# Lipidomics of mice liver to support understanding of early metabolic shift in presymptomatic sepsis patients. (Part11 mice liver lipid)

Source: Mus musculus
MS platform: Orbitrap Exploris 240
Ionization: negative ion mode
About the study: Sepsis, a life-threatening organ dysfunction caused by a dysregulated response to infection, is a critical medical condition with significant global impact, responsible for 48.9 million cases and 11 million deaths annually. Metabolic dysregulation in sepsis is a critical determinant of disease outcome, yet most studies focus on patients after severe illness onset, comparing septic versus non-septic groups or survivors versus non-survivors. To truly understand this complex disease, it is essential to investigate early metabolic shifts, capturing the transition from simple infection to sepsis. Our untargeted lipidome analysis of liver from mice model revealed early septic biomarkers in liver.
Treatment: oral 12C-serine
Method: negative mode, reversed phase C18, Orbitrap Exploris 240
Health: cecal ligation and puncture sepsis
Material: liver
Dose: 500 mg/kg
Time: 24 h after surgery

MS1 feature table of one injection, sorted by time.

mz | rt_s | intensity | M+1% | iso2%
977.134 | 368 | 1.3e5 | 86 | 49
976.133 | 368 | 1.2e5 | - | -
997.160 | 368 | 8.2e4 | 89 | 64
956.074 | 368 | 2.3e5 | 85 | -
934.437 | 368 | 1.3e5 | - | -
996.409 | 368 | 6.0e4 | - | -
1016.086 | 368 | 6.0e4 | 74 | 82
927.522 | 368 | 5.9e4 | - | -
872.467 | 369 | 1.1e5 | - | -
876.575 | 370 | 1.9e5 | 55 | 22
686.476 | 370 | 1.0e5 | 43 | -
554.869 | 370 | 5.0e4 | - | -
228.846 | 370 | 5.8e4 | - | -
813.488 | 370 | 5.3e4 | - | -
890.450 | 370 | 5.2e4 | 45 | -
638.833 | 371 | 7.8e4 | - | -
828.480 | 371 | 7.5e4 | 44 | -
207.837 | 372 | 2.8e5 | - | -
303.939 | 372 | 1.2e5 | - | -
219.892 | 372 | 7.5e4 | - | -
221.889 | 372 | 6.6e4 | - | -
361.889 | 372 | 6.3e4 | - | -
227.895 | 372 | 6.3e4 | - | -
252.927 | 372 | 5.9e4 | - | -
244.895 | 372 | 5.8e4 | - | -
242.898 | 372 | 5.1e4 | - | -
489.829 | 372 | 5.1e4 | - | -
220.814 | 373 | 5.9e4 | - | -
218.817 | 374 | 5.7e4 | - | -
313.054 | 375 | 1.2e5 | - | -
608.331 | 376 | 1.1e5 | - | -
257.955 | 376 | 9.8e4 | - | -
800.143 | 376 | 7.3e4 | - | -
753.541 | 376 | 7.2e4 | - | -
801.140 | 376 | 7.0e4 | - | -
225.002 | 376 | 7.0e4 | - | -
797.164 | 376 | 2.7e5 | 64 | 36
808.513 | 376 | 1.6e5 | 48 | -
1160.481 | 376 | 1.1e5 | - | -
348.984 | 376 | 8.7e4 | - | -
1098.444 | 376 | 7.2e4 | - | -
1088.483 | 376 | 5.7e4 | - | -
1082.467 | 377 | 7.9e4 | - | -
1009.531 | 377 | 5.6e4 | - | -
258.959 | 377 | 5.5e4 | - | -
626.254 | 377 | 5.3e4 | - | -
719.149 | 378 | 1.8e5 | 71 | 100
1030.522 | 378 | 1.7e5 | - | -
952.505 | 378 | 1.2e5 | 51 | 43
799.139 | 378 | 1.1e5 | - | -
318.023 | 378 | 9.6e4 | - | -
535.289 | 378 | 9.1e4 | - | -
203.074 | 378 | 8.7e4 | - | -
467.189 | 378 | 8.3e4 | - | -
942.544 | 378 | 6.8e4 | - | -
1118.494 | 378 | 6.4e4 | - | -
253.960 | 378 | 5.4e4 | - | -
874.545 | 378 | 5.1e4 | - | -
1176.451 | 378 | 5.1e4 | - | -
683.172 | 378 | 2.3e5 | 68 | 59
1086.475 | 378 | 2.0e5 | - | -
771.518 | 378 | 1.8e5 | 47 | -
978.507 | 378 | 1.5e5 | 67 | -
1040.477 | 378 | 1.2e5 | 70 | 69
1155.466 | 378 | 1.1e5 | 51 | -
746.168 | 378 | 9.5e4 | - | -
969.494 | 378 | 7.1e4 | - | -
1031.463 | 378 | 6.9e4 | 73 | -
1124.509 | 378 | 6.4e4 | - | -
766.542 | 378 | 6.4e4 | - | -
566.284 | 378 | 6.3e4 | - | -
972.491 | 378 | 6.3e4 | - | -
748.166 | 378 | 6.0e4 | - | -
1170.435 | 378 | 5.8e4 | - | -
723.144 | 378 | 5.7e4 | - | -
220.986 | 378 | 5.1e4 | - | -
1290.438 | 378 | 5.1e4 | - | -
1216.434 | 378 | 5.0e4 | - | -
248.981 | 378 | 5.0e4 | - | -
843.549 | 379 | 2.6e5 | 46 | -
910.521 | 379 | 2.2e5 | 88 | -
946.493 | 379 | 2.1e5 | 47 | 34
203.087 | 379 | 1.9e5 | - | -
1014.478 | 379 | 1.6e5 | 56 | 57
1008.527 | 379 | 1.4e5 | - | -
962.472 | 379 | 1.1e5 | 61 | -
886.514 | 379 | 1.1e5 | - | -
1108.467 | 379 | 1.0e5 | 66 | -
939.522 | 379 | 9.7e4 | - | -
201.071 | 379 | 9.7e4 | - | -
1070.495 | 379 | 9.3e4 | - | -
973.503 | 379 | 8.3e4 | - | -
1046.495 | 379 | 7.9e4 | - | -
1001.494 | 379 | 7.7e4 | - | -
258.952 | 379 | 7.5e4 | - | -
1161.484 | 379 | 7.4e4 | - | -
1076.514 | 379 | 7.2e4 | - | -
1098.512 | 379 | 5.5e4 | - | -
1103.461 | 379 | 5.0e4 | 94 | -
812.545 | 380 | 2.5e5 | 46 | -
940.539 | 380 | 2.4e5 | 43 | -
1031.532 | 380 | 1.4e5 | 42 | -
988.535 | 380 | 1.4e5 | 46 | -
1222.453 | 380 | 1.4e5 | 52 | 28
960.537 | 380 | 1.2e5 | 53 | -
222.985 | 380 | 1.1e5 | - | -
974.495 | 380 | 9.4e4 | 84 | 64
1056.523 | 380 | 9.2e4 | - | -
1085.473 | 380 | 9.2e4 | - | -
900.496 | 380 | 6.7e4 | - | -
1020.492 | 380 | 5.5e4 | - | -
271.007 | 380 | 1.8e5 | - | -
1154.463 | 380 | 1.6e5 | - | -
1087.480 | 380 | 1.0e5 | - | -
1030.458 | 380 | 8.7e4 | - | -
1284.420 | 380 | 5.3e4 | - | -
228.960 | 381 | 2.4e5 | - | -
254.957 | 381 | 1.8e5 | - | -
968.486 | 381 | 9.4e4 | - | -
203.082 | 381 | 9.1e4 | - | -
1494.053 | 381 | 5.6e4 | - | -
260.932 | 381 | 5.4e4 | - | -
203.978 | 382 | 7.0e4 | - | -
295.043 | 382 | 6.7e4 | - | -
1083.469 | 382 | 6.0e4 | - | -
503.140 | 382 | 5.2e4 | - | -
235.926 | 382 | 2.6e5 | - | -
239.949 | 382 | 2.5e5 | - | -
261.892 | 382 | 1.9e5 | - | -
229.874 | 382 | 1.9e5 | - | -
512.166 | 382 | 1.4e5 | - | -
239.903 | 382 | 1.3e5 | - | -
271.921 | 382 | 1.2e5 | - | -
313.968 | 382 | 1.1e5 | - | -
263.889 | 382 | 9.7e4 | - | -
365.883 | 382 | 9.2e4 | - | -
241.946 | 382 | 9.0e4 | - | -
231.871 | 382 | 6.6e4 | - | -
307.937 | 382 | 6.5e4 | - | -
318.937 | 382 | 6.1e4 | - | -
618.221 | 382 | 5.9e4 | - | -
349.944 | 382 | 5.5e4 | - | -
281.950 | 382 | 5.4e4 | - | -
310.905 | 382 | 5.1e4 | - | -
910.436 | 383 | 1.5e5 | 62 | 22
797.464 | 383 | 6.6e4 | - | -
1040.397 | 383 | 5.6e4 | 44 | -
607.328 | 384 | 2.8e5 | - | -
848.466 | 384 | 1.4e5 | 52 | -
770.450 | 384 | 8.1e4 | 43 | 47
810.459 | 384 | 8.1e4 | 53 | -
978.426 | 384 | 7.9e4 | 77 | -
916.456 | 384 | 5.5e4 | 61 | -
973.412 | 384 | 5.3e4 | - | -
796.453 | 384 | 6.1e4 | - | -
259.816 | 385 | 5.2e4 | - | -
297.869 | 385 | 5.0e4 | - | -
733.480 | 388 | 9.2e4 | 45 | -
299.866 | 388 | 5.1e4 | - | -
876.488 | 388 | 5.1e4 | - | -
217.866 | 389 | 2.6e5 | - | -
229.921 | 389 | 2.6e5 | - | -
231.918 | 389 | 1.5e5 | - | -
212.911 | 389 | 1.5e5 | - | -
225.799 | 389 | 1.4e5 | - | -
209.834 | 389 | 1.2e5 | - | -
205.988 | 389 | 1.2e5 | - | -
227.894 | 389 | 1.2e5 | - | -
220.814 | 389 | 8.2e4 | - | -
221.889 | 389 | 7.7e4 | - | -
242.898 | 389 | 7.0e4 | - | -
219.892 | 389 | 6.9e4 | - | -
218.817 | 389 | 6.9e4 | - | -
227.796 | 389 | 6.5e4 | - | -
230.843 | 389 | 6.0e4 | - | -
219.862 | 389 | 5.0e4 | - | -
1028.440 | 389 | 1.1e5 | 59 | -
820.465 | 389 | 9.8e4 | 57 | 49
1022.424 | 389 | 6.6e4 | 56 | 47
966.469 | 389 | 6.6e4 | 61 | -
872.467 | 389 | 5.6e4 | 58 | -
888.450 | 389 | 5.1e4 | 55 | -
308.935 | 389 | 5.0e4 | - | -
960.452 | 390 | 2.1e5 | 46 | -
773.533 | 390 | 2.0e5 | 31 | -
804.479 | 390 | 1.7e5 | 47 | -
897.548 | 390 | 1.2e5 | 49 | -
860.474 | 390 | 8.6e4 | 57 | -
934.438 | 390 | 7.0e4 | 72 | -
882.455 | 390 | 6.3e4 | 72 | -
847.480 | 390 | 5.5e4 | - | -
1090.411 | 390 | 5.0e4 | 65 | -
828.095 | 391 | 2.7e5 | 77 | 41
898.482 | 391 | 2.0e5 | 41 | -
812.522 | 391 | 1.7e5 | 47 | -
866.450 | 391 | 1.1e5 | 60 | -
810.034 | 391 | 6.1e4 | - | -
616.224 | 391 | 6.1e4 | - | -
846.469 | 391 | 5.2e4 | - | -
746.168 | 391 | 2.6e5 | 65 | 70
